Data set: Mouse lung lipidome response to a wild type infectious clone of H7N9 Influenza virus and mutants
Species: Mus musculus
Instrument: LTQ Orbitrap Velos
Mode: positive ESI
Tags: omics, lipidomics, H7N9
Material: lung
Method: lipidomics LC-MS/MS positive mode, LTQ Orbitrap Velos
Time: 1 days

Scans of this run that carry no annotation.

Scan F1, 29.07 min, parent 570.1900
371.1796, 16; 373.0945, 24; 385.3360, 17; 489.4205, 18; 507.4279, 32; 521.1462, 100; 525.4846, 15; 551.6546, 17; 552.5129, 47; 553.4529, 64

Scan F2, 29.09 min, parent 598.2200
371.1113, 12; 372.1063, 9; 373.1038, 31; 505.1497, 13; 520.2639, 6; 521.1909, 100; 535.2410, 9; 553.4712, 5; 580.6097, 8

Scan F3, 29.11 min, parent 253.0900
100.1386, 4; 123.1324, 5; 169.0197, 8; 193.0530, 18; 195.0598, 55; 197.1450, 17; 211.0416, 88; 217.1786, 17; 235.1563, 100; 236.0753, 8

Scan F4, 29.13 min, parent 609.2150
184.0648, 11; 511.4011, 11; 545.2929, 12; 546.6965, 11; 549.4985, 11; 563.4622, 20; 564.6429, 16; 590.6299, 45; 591.4651, 100; 592.4448, 26

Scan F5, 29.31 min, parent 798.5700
184.0415, 5; 613.6761, 4; 639.6410, 9; 657.6841, 13; 680.5249, 7; 742.6002, 4; 762.6161, 15; 780.5959, 100

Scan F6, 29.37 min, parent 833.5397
149.0438, 5; 184.0723, 100; 185.0764, 11; 219.1736, 10; 221.0838, 6; 281.0476, 5; 299.0618, 5; 355.0690, 12; 356.0696, 9; 746.4747, 14

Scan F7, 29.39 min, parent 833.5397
355.0291, 45; 356.0233, 41; 634.7005, 22; 648.5616, 100; 649.6364, 15; 746.6171, 29; 747.5997, 98; 773.5356, 16; 774.6868, 23; 815.5878, 64

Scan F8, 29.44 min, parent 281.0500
123.1515, 7; 207.1765, 11; 221.0927, 25; 223.1401, 5; 235.2285, 8; 245.2439, 17; 253.1810, 6; 262.2587, 7; 263.2006, 100; 264.3338, 11

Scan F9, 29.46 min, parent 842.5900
184.0814, 12; 656.6815, 11; 657.6742, 99; 701.6172, 11; 702.5754, 30; 742.6534, 26; 783.6367, 7; 806.6638, 10; 823.7391, 12; 824.6934, 100

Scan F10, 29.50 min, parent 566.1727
184.0166, 15; 372.1306, 12; 468.4456, 6; 503.4422, 16; 506.3653, 6; 521.1870, 15; 530.5136, 6; 547.4841, 13; 548.5265, 100; 549.4192, 7

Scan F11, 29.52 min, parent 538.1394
281.1233, 9; 282.0551, 7; 283.0506, 11; 475.4727, 6; 478.7714, 5; 493.4436, 5; 505.1814, 35; 519.4874, 5; 521.0749, 100

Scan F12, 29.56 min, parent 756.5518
184.0241, 100; 184.8384, 5; 364.3005, 5; 573.6646, 10; 615.5929, 9; 697.5549, 65; 738.6907, 27
